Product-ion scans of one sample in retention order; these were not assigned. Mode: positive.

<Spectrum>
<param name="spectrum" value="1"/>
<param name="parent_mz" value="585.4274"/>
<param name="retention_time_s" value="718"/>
<mz_values>90.9762 139.0762 158.9741 185.1400 200.9517 216.1423 226.9492 228.9437 243.9455 299.3110 301.1763 311.3014 311.9225 343.0112 349.3211 377.2437 378.8941 419.1454 425.2101 447.9106 489.0837 509.5411 510.5654 527.3780 548.3322 569.4531 582.3331 582.3940 582.4745 583.4106 583.4385 583.8724 585.4288</mz_values>
<intensity_values>3 3 5 3 3 3 4 3 4 4 3 4 3 3 3 4 3 3 4 3 3 4 3 3 3 4 3 3 2 3 6 3 100</intensity_values>
</Spectrum>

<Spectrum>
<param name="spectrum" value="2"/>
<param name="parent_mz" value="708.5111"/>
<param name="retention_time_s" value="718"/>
<mz_values>197.9833 204.0899 226.0887 226.9527 273.1937 277.1441 312.7745 326.8759 364.8836 369.2344 383.1471 402.0586 439.2051 440.2153 452.5254 495.2077 495.2662 495.3229 495.3672 496.2722 505.7647 513.7770 551.3303 552.3278 607.3909 608.4022 609.4050 663.4528 664.4529 665.4586 687.4628 688.4661 704.4769 705.4728 706.4735 708.5112</mz_values>
<intensity_values>6 7 6 6 7 6 6 6 6 6 7 8 21 10 6 7 91 6 7 28 6 6 47 23 14 9 11 88 24 13 6 7 8 11 8 100</intensity_values>
</Spectrum>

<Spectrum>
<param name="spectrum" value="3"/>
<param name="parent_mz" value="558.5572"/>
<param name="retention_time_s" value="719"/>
<mz_values>146.1178 158.9669 216.9225 226.9487 352.9006 362.9218 420.7933 420.8831 425.3209 429.0355 430.4332 554.8747 555.3334 555.4485 555.6033 556.4286 556.5403 558.5586</mz_values>
<intensity_values>8 7 8 13 17 6 7 8 7 8 7 9 9 15 7 11 11 100</intensity_values>
</Spectrum>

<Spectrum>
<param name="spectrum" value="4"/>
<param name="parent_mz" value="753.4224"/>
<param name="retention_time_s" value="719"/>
<mz_values>155.0088 158.9638 172.1132 226.9531 275.1645 277.1788 289.9066 313.1794 343.1844 430.9091 438.1363 447.9134 447.9517 488.7800 519.3228 520.5753 546.9721 548.8962 561.8557 563.9806 568.6744 592.8083 607.4017 620.5242 673.4306 685.4337 685.5435 686.4360 686.6760 686.9554 687.4319 688.4370 706.5797 707.5164 709.4076 749.4984</mz_values>
<intensity_values>6 7 5 21 4 5 6 5 4 6 4 6 4 7 5 4 5 4 5 5 5 5 5 5 5 100 6 54 5 4 18 5 5 6 5 5</intensity_values>
</Spectrum>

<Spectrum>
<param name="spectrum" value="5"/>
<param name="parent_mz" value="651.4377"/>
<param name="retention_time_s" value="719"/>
<mz_values>158.9675 226.9495 362.9304 447.9030 591.4185 592.4207 593.4249 649.4665 651.4380</mz_values>
<intensity_values>2 4 3 4 100 34 13 2 42</intensity_values>
</Spectrum>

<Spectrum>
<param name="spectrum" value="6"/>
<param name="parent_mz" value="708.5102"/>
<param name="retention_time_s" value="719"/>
<mz_values>135.0569 158.9626 175.9494 226.9485 234.9028 242.9258 307.1125 362.2351 362.9126 365.1844 383.1380 383.3727 431.9224 439.2029 440.2051 441.2054 480.8486 495.2659 496.2706 497.2650 551.3309 552.3344 552.3903 553.3373 607.3857 608.3970 663.4556 664.4514 665.3421 665.4699 687.4808 690.1965 705.4738 705.5346 706.5521 708.5098</mz_values>
<intensity_values>6 5 6 16 7 6 6 5 7 6 10 6 6 28 9 10 6 100 23 8 52 17 7 7 24 21 84 41 7 10 7 6 7 6 7 68</intensity_values>
</Spectrum>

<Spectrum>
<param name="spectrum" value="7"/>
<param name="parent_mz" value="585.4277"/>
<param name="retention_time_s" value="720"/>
<mz_values>107.9707 158.9645 205.1293 226.9495 238.9467 264.9345 282.3389 311.9217 360.3813 362.9229 363.9493 378.9043 379.9213 396.9194 399.2862 430.9226 447.9413 448.9258 453.1188 460.0722 481.3637 485.3412 527.3928 554.3848 582.3303 582.6603 583.4004 583.4750 585.4284</mz_values>
<intensity_values>5 5 5 15 7 5 5 5 5 3 5 5 6 6 5 4 5 5 5 5 6 5 4 8 7 4 6 7 100</intensity_values>
</Spectrum>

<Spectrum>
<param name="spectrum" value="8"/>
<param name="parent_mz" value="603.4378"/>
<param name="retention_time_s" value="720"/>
<mz_values>107.9749 147.1133 158.9685 202.1754 226.9532 259.1289 271.9453 275.1698 284.8425 294.9372 298.9126 343.9448 357.7301 362.2995 362.9308 363.2662 384.1642 430.9098 431.3477 469.3568 498.9111 536.4389 543.4073 544.4207 559.5497 563.3763 570.4990 571.3646 589.3829 599.9148 600.4365 600.5546 600.6560 601.4067 601.5328 603.4401</mz_values>
<intensity_values>5 4 5 5 7 4 7 4 5 9 4 5 5 5 9 4 5 5 5 5 5 5 8 5 4 4 7 5 6 5 4 4 5 3 6 100</intensity_values>
</Spectrum>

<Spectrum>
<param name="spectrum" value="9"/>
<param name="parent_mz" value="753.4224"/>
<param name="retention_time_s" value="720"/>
<mz_values>158.9725 173.1202 216.9157 226.9524 244.9619 246.9908 265.9754 279.1442 362.9362 388.8833 419.2641 419.7573 449.0228 481.9315 489.7887 495.2791 540.8688 551.3616 627.6543 663.4845 676.9066 685.2380 685.3266 685.4371 686.4376 687.4448 687.5480 687.7150 688.4287 693.4448 721.2256 749.5036 749.5515 750.4948 751.6287 753.4220</mz_values>
<intensity_values>3 2 3 5 3 3 4 3 3 3 2 3 3 3 3 3 3 2 3 4 3 3 3 100 60 10 3 3 4 3 3 3 3 3 5 15</intensity_values>
</Spectrum>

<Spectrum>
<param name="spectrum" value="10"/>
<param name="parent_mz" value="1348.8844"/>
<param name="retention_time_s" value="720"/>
<mz_values>158.9702 226.9529 266.9533 424.2876 430.9129 498.8917 566.8970 635.8885 663.4486 685.4360 685.5194 685.5663 685.7139 685.8790 686.4380 686.9417 687.4421 687.6534 688.4432 689.4332 701.4030 702.4334 702.5126 711.8277 726.4528 736.1993 770.8596 935.6231 940.8111 1135.7164 1178.8582 1235.0968 1245.2189 1269.7445 1270.2056 1348.8875</mz_values>
<intensity_values>4 3 3 3 3 3 3 3 3 100 6 4 3 3 47 3 23 3 3 4 3 3 3 4 2 3 5 3 3 3 3 3 3 3 3 18</intensity_values>
</Spectrum>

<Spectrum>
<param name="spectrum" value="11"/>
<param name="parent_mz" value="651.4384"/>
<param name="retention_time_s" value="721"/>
<mz_values>226.9558 243.9383 379.9098 430.9038 447.9040 585.4464 591.4191 592.4229 592.5284 593.4301 594.4268 647.4501 648.4472 649.4601 651.4380</mz_values>
<intensity_values>5 3 4 2 2 3 100 49 2 5 3 2 3 3 47</intensity_values>
</Spectrum>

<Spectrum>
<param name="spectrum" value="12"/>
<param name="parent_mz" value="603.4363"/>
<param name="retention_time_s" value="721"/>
<mz_values>91.0884 100.0738 129.9891 135.1149 139.1469 160.1205 171.1149 216.9247 226.9535 227.9544 273.1844 303.2222 353.2419 362.9593 430.9146 437.1837 480.5130 498.9025 508.5470 543.4180 544.4265 555.2010 601.4142 601.4720 601.5359 603.4377</mz_values>
<intensity_values>5 5 5 6 6 6 6 5 11 5 10 6 6 6 5 5 6 7 13 4 5 6 4 12 5 100</intensity_values>
</Spectrum>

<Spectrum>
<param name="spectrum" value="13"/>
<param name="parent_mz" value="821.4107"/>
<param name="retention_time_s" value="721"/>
<mz_values>108.9554 156.1118 157.0801 158.9673 161.1086 161.1279 164.1372 216.9159 226.9466 294.9409 309.2196 327.1213 353.2311 362.9243 363.0844 430.9180 443.8045 488.3419 494.5844 535.3520 536.5709 589.8958 593.8323 648.8278 658.3683 660.8065 685.4367 686.4398 687.4434 689.4534 703.8643 728.4870 730.4813 755.4629 806.7991 818.7076</mz_values>
<intensity_values>5 4 7 5 13 8 5 7 9 5 5 5 5 6 7 5 7 6 6 6 5 6 5 5 5 6 100 34 16 6 6 5 5 5 5 5</intensity_values>
</Spectrum>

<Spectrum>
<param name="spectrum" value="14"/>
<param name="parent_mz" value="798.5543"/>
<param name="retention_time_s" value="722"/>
<mz_values>58.0052 93.0459 104.0487 134.0781 136.1130 137.0676 137.1141 138.0947 139.1128 140.1088 158.9622 175.0399 226.9514 227.9514 320.8607 362.9257 363.9496 388.8565 430.9124 466.3202 496.2601 498.9056 524.8179 559.3638 566.8989 592.8157 596.8432 633.3170 663.4468 685.4359 686.4365 687.4467 726.4632 794.5500 795.4142 796.5373</mz_values>
<intensity_values>8 9 7 7 100 7 17 12 8 10 14 10 33 8 10 7 7 13 17 11 8 16 7 8 19 14 9 7 7 42 9 10 7 7 9 14</intensity_values>
</Spectrum>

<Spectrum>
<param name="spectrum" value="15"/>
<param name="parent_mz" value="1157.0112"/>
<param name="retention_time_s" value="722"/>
<mz_values>158.9634 226.9527 294.9373 295.2684 350.2926 362.9228 364.9709 381.0026 395.9083 469.1578 490.5459 494.2912 494.5638 495.5681 495.9032 496.5756 498.0951 498.2317 498.9025 550.7488 591.4423 634.8729 642.1919 662.8026 663.4528 685.4311 686.3942 686.4368 813.7715 840.8427 850.9496 864.8062 990.7538 1017.8412 1060.2589 1157.0153</mz_values>
<intensity_values>7 19 14 6 7 11 5 6 6 5 6 6 100 46 6 13 6 6 45 7 6 10 5 6 6 9 7 14 7 6 5 6 6 6 6 18</intensity_values>
</Spectrum>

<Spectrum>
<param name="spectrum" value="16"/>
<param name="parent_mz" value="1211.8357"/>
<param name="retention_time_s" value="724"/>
<mz_values>226.9502 489.3709 490.3712 491.3763 549.3912 550.3935 551.3950 685.4348 686.4371 1211.8312</mz_values>
<intensity_values>3 100 34 5 58 25 9 15 5 6</intensity_values>
</Spectrum>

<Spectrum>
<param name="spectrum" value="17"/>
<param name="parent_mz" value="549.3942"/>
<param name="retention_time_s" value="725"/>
<mz_values>489.3731 490.1013 490.3758 491.3776 549.3934</mz_values>
<intensity_values>100 2 64 12 34</intensity_values>
</Spectrum>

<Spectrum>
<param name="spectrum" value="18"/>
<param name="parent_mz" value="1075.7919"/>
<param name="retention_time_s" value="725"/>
<mz_values>489.3705 490.3733 491.3752 549.3906 550.3941 551.3962</mz_values>
<intensity_values>93 33 5 100 35 8</intensity_values>
</Spectrum>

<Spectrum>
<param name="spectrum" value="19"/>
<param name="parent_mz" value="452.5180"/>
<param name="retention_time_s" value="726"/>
<mz_values>113.0630 259.0196 381.3134 449.3720 450.2777 452.5177</mz_values>
<intensity_values>6 7 7 11 6 100</intensity_values>
</Spectrum>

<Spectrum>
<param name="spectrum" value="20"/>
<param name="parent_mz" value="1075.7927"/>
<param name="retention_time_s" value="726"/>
<mz_values>489.3705 490.3723 491.3777 549.3907 550.3946 551.3962</mz_values>
<intensity_values>44 16 4 100 37 6</intensity_values>
</Spectrum>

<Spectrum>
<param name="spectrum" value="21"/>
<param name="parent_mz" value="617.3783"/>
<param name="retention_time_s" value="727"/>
<mz_values>90.9741 134.1744 136.1226 141.0687 143.0947 226.9586 326.8788 343.8550 357.1193 423.1677 434.9499 489.3706 490.3724 490.5009 491.3718 492.4070 493.4340 536.3909 540.3856 549.3898 549.5700 549.7350 550.1953 550.3956 550.4839 551.3932 551.5046 552.4010 555.5316 584.8961 597.3610 614.5031 615.4705 615.6246</mz_values>
<intensity_values>4 4 5 4 4 4 3 4 5 4 5 98 38 5 3 3 4 4 5 100 4 3 4 32 3 8 4 5 4 10 4 5 6 4</intensity_values>
</Spectrum>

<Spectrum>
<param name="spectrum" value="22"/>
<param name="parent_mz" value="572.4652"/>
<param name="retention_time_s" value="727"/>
<mz_values>183.1196 198.1341 227.1458 239.1767 240.1829 241.1847 275.1681 283.3187 515.3091 515.3853 516.3852 517.3885 530.5331 531.5236</mz_values>
<intensity_values>3 2 3 4 4 2 3 2 2 100 24 3 2 2</intensity_values>
</Spectrum>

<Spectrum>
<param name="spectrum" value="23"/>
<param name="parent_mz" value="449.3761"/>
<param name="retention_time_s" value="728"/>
<mz_values>107.9703 135.0819 158.9633 165.0940 190.9802 226.9599 243.9365 259.0336 279.1963 313.1821 387.2390 390.9647 391.2560 403.2795 407.3426 434.4476 446.2797 447.0663 447.3116 447.3525 447.3972 449.3752</mz_values>
<intensity_values>3 4 2 2 2 2 2 3 4 2 2 2 2 2 3 3 2 2 4 2 2 100</intensity_values>
</Spectrum>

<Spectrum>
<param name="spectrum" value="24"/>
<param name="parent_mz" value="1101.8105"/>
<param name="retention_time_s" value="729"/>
<mz_values>90.9760 158.9709 218.9245 226.9516 243.9434 252.8769 255.1036 294.9326 305.6795 344.2425 352.2464 352.8891 369.1372 420.8207 430.9183 439.5277 440.4002 489.3690 490.3712 491.3828 515.3851 516.3848 517.3867 549.2072 549.3874 550.3928 551.3959 552.4022 575.4066 576.4080 577.4060 580.3605 702.8547 760.8848 964.7605 966.6407</mz_values>
<intensity_values>6 7 7 22 7 8 6 8 7 6 9 7 6 7 11 8 8 90 45 9 68 40 7 6 100 27 7 6 83 40 20 6 6 7 6 6</intensity_values>
</Spectrum>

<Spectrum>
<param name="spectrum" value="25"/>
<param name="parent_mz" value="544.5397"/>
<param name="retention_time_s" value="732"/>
<mz_values>105.0822 128.0646 155.0877 159.1140 159.9637 183.1236 184.1246 184.8851 226.9480 239.1765 243.9440 268.9332 337.8472 352.7995 406.8407 409.0879 413.2649 430.9122 483.6966 489.3688 493.3864 512.3015 541.1110 541.1406 541.8624 542.1273 542.4129 542.5344 542.5662 542.8405 544.5389</mz_values>
<intensity_values>3 3 5 3 3 4 5 4 3 6 4 5 3 3 3 4 4 3 3 100 2 4 12 7 3 5 2 4 3 3 14</intensity_values>
</Spectrum>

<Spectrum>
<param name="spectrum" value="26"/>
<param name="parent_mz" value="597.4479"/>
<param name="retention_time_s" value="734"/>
<mz_values>145.0968 158.9628 213.1181 226.8760 226.9522 237.1618 239.1983 240.0764 255.2946 274.1566 283.2517 283.3174 294.9417 294.9875 317.1991 341.2140 343.2272 345.2348 345.3329 362.9233 369.2107 492.5464 520.4153 534.4154 541.4006 542.4018 558.5633 562.3641 563.3698 563.8518 582.5830 584.5591 595.4466 595.4908 595.6498 597.4487</mz_values>
<intensity_values>4 17 6 5 24 5 4 3 4 6 5 4 7 4 4 5 18 3 4 17 4 5 4 4 100 12 6 4 5 4 4 4 6 4 10 72</intensity_values>
</Spectrum>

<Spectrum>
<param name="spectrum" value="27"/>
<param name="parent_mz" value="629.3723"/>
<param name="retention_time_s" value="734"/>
<mz_values>130.1747 158.9633 218.1214 226.9563 270.9836 301.9158 362.9196 376.9801 430.9206 450.1777 466.4966 496.2614 496.9666 513.4196 516.0747 521.2147 530.5505 551.3505 559.5499 560.5009 584.7997 585.5595 598.3935 598.8987 625.6096 625.6484 626.4514 626.4910 627.4778 627.5858 627.6423 629.3735</mz_values>
<intensity_values>7 14 8 14 8 7 7 8 7 7 7 7 8 7 7 7 11 7 9 5 9 5 7 6 7 8 5 11 7 10 7 100</intensity_values>
</Spectrum>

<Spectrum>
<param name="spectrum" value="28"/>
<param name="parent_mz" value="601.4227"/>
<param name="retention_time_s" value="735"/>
<mz_values>226.9504 541.4020 542.4047 543.4076 598.4042 598.4456 601.4237</mz_values>
<intensity_values>3 100 39 8 2 3 27</intensity_values>
</Spectrum>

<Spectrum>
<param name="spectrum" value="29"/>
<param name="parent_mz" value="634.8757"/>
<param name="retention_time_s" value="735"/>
<mz_values>86.8661 90.9761 129.9887 158.9648 226.9533 227.9474 235.1708 247.1248 294.9405 298.9698 311.3010 321.2433 338.2831 343.2245 362.9249 363.9242 419.0058 430.9147 432.8401 498.9024 536.5798 537.5860 559.5833 566.1656 566.8984 570.3170 598.3909 599.3723 630.3932 631.3888 631.5203 632.3845 632.5472 632.8342</mz_values>
<intensity_values>8 10 8 51 55 5 9 10 9 9 9 8 8 10 51 17 8 100 9 15 24 12 9 10 9 9 9 10 9 16 5 14 8 8</intensity_values>
</Spectrum>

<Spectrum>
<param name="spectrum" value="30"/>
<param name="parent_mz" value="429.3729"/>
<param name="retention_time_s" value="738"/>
<mz_values>90.9894 93.0687 123.1157 139.0808 149.0967 158.9643 164.1155 165.0935 166.0930 173.0884 175.1105 176.1075 177.0921 191.1088 205.1231 215.1718 217.1997 219.1402 225.9868 226.9519 227.9537 233.1517 241.1912 250.8780 275.2699 294.9419 303.2294 331.2623 351.2495 362.9276 383.2144 401.3338 427.3010 427.3986 427.4824 429.3721</mz_values>
<intensity_values>2 2 3 2 4 12 3 13 9 2 2 2 4 4 4 2 2 2 2 100 6 4 4 2 2 3 3 2 3 2 4 4 4 3 2 45</intensity_values>
</Spectrum>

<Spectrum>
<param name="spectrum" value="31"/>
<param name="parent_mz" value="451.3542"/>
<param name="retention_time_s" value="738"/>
<mz_values>131.9636 158.9637 243.9408 259.0216 261.1830 285.1075 314.9781 343.1178 368.8403 376.3819 381.2989 385.1746 448.4465 449.3193 449.3731 451.3577</mz_values>
<intensity_values>10 7 7 11 10 7 7 7 8 8 7 8 6 8 100 38</intensity_values>
</Spectrum>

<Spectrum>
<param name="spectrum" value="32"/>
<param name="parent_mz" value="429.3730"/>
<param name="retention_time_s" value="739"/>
<mz_values>130.0860 149.1280 156.9846 158.9625 163.1103 164.1160 165.0070 165.0915 166.0927 167.0998 173.1296 175.1109 175.1391 187.1216 191.1039 203.1067 204.1177 208.8250 215.1829 226.9514 227.9512 233.1523 261.1780 276.1946 290.2175 303.2328 361.2682 362.9265 384.2271 409.3745 411.3637 413.3779 415.3429 427.3066 427.3928 429.3704</mz_values>
<intensity_values>3 3 4 17 6 5 3 18 3 3 4 4 4 5 3 4 4 3 3 100 17 3 5 3 3 5 4 17 6 6 5 4 3 9 7 65</intensity_values>
</Spectrum>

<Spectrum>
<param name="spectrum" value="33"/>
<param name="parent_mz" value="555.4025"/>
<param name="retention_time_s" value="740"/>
<mz_values>147.1151 151.0763 164.1160 165.0915 166.0947 175.1080 177.0904 177.1220 178.1679 191.1070 205.1217 215.1478 217.1698 219.1380 226.9495 233.1516 247.1650 274.1938 303.2331 349.9564 369.3671 429.3725 430.3746 431.3747 451.3521 452.3581 468.3808 535.4250 552.4399 553.4241 553.6116</mz_values>
<intensity_values>4 2 4 17 6 3 2 4 3 9 6 3 2 5 3 6 3 2 3 2 2 100 30 4 18 6 2 2 3 3 3</intensity_values>
</Spectrum>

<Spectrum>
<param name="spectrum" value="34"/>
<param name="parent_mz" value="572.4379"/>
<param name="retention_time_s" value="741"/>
<mz_values>68.9225 99.1180 109.0984 146.1103 155.0878 177.1654 183.0926 183.1168 200.1564 200.9569 206.1362 217.1203 246.1178 247.1559 252.8721 263.1194 267.1509 301.2073 310.9988 315.1942 329.3123 345.2368 362.9427 368.8781 395.2782 429.3630 431.9211 469.3352 515.3842 516.3847 536.4510 569.4203 570.3918 570.4277 570.6304 572.4349</mz_values>
<intensity_values>8 12 10 8 11 8 9 11 10 8 9 8 8 11 8 8 9 9 9 34 9 9 8 8 8 10 8 9 100 29 8 15 8 18 13 42</intensity_values>
</Spectrum>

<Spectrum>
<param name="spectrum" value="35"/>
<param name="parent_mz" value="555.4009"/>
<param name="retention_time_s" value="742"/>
<mz_values>111.1179 123.1222 124.1211 149.0978 163.1123 165.0907 165.8879 166.0936 173.1039 173.1301 177.0896 189.1310 193.1247 196.1334 201.1278 205.1211 219.1334 219.1780 220.1378 226.9469 229.1576 275.1979 276.2119 303.2357 354.9113 373.3169 411.3576 429.3716 429.4470 430.3755 431.3773 451.3530 452.3580 496.5319 552.6066 553.4193</mz_values>
<intensity_values>2 2 3 5 4 27 3 6 3 3 5 3 3 2 3 7 5 2 3 3 3 3 2 6 2 3 4 100 3 43 10 25 10 3 3 4</intensity_values>
</Spectrum>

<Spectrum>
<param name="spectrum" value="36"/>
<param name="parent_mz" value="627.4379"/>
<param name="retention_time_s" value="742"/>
<mz_values>226.9505 271.9051 311.2997 340.3562 420.8866 520.5847 551.8647 567.4165 568.4203 569.4226 624.4774 624.6282 625.4061 625.4656 625.6317 627.4373</mz_values>
<intensity_values>5 2 4 3 4 2 3 100 57 9 5 9 4 5 5 37</intensity_values>
</Spectrum>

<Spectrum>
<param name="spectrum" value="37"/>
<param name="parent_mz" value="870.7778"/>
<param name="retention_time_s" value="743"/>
<mz_values>107.9642 158.9655 193.1235 218.9129 226.9508 227.9505 252.8834 256.2973 263.1259 264.1309 294.9384 362.9244 386.1630 430.9102 498.8994 498.9697 515.2432 534.2508 566.8862 567.8918 568.3743 592.2675 593.2712 594.2749 628.4304 634.8704 702.8591 709.1306 770.8790 838.8193 866.6201 867.5557</mz_values>
<intensity_values>7 12 7 8 100 6 6 7 8 7 12 31 6 29 7 8 7 12 10 5 7 18 21 4 7 13 8 7 4 8 6 4</intensity_values>
</Spectrum>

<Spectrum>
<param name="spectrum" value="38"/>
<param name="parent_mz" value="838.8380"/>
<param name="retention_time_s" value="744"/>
<mz_values>146.1203 158.9633 178.1978 226.9523 227.9534 228.9468 255.2328 263.1200 319.1497 325.1977 352.9089 362.9290 362.9928 367.1684 413.2782 422.0804 430.9091 432.9244 488.8033 498.9044 537.9008 566.8875 569.8855 586.4532 624.8795 628.4518 634.8774 634.9681 636.9224 702.8641 703.8707 704.8851 707.8395 744.9406 770.8476 837.1132</mz_values>
<intensity_values>7 20 5 100 9 6 7 6 7 5 9 10 7 5 7 5 37 7 5 15 6 28 5 6 5 7 24 5 7 24 15 6 5 6 15 5</intensity_values>
</Spectrum>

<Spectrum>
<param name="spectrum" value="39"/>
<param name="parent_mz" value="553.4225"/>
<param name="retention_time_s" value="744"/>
<mz_values>133.1048 149.0948 163.1068 165.0925 177.1022 185.1336 201.1256 205.1221 209.1307 215.1778 216.9317 233.1550 235.1437 257.2259 285.1453 347.2979 429.3705 429.4137 430.3770 431.3902 451.3549 452.3558 452.5170 459.3720 464.5178 490.3722 491.3799 493.4023 495.4426 534.5455 550.3979 550.5881 550.6355 551.4622 551.6111 553.4230</mz_values>
<intensity_values>7 18 6 24 7 8 6 6 6 6 6 7 6 6 6 6 100 7 26 10 12 8 8 6 7 14 14 14 7 7 10 11 9 11 9 81</intensity_values>
</Spectrum>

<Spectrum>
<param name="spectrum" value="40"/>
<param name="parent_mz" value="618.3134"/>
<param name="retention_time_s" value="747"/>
<mz_values>155.1448 191.1410 192.8110 226.9467 253.0765 257.0019 288.9951 297.0935 299.0261 315.0550 316.0583 317.0562 317.1041 318.0568 333.0685 334.0706 335.0652 336.0676 342.9698 343.0735 356.0858 514.9313 521.2250 522.2224 523.2227 524.1815 524.2249 553.4227 553.4554 562.2505 577.2819 577.3967 578.2883 579.2870 580.2875 618.3116</mz_values>
<intensity_values>7 6 8 10 9 8 6 6 14 77 33 38 7 11 100 24 46 15 6 6 6 8 83 40 46 6 17 6 6 18 82 7 32 40 14 8</intensity_values>
</Spectrum>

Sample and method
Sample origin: Cyanobacteria
Mass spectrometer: maXis
Preparation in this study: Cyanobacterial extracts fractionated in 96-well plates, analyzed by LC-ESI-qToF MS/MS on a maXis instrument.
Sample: method: LC-ESI-qToF MS/MS, maXis
Data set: Cyanobacteria
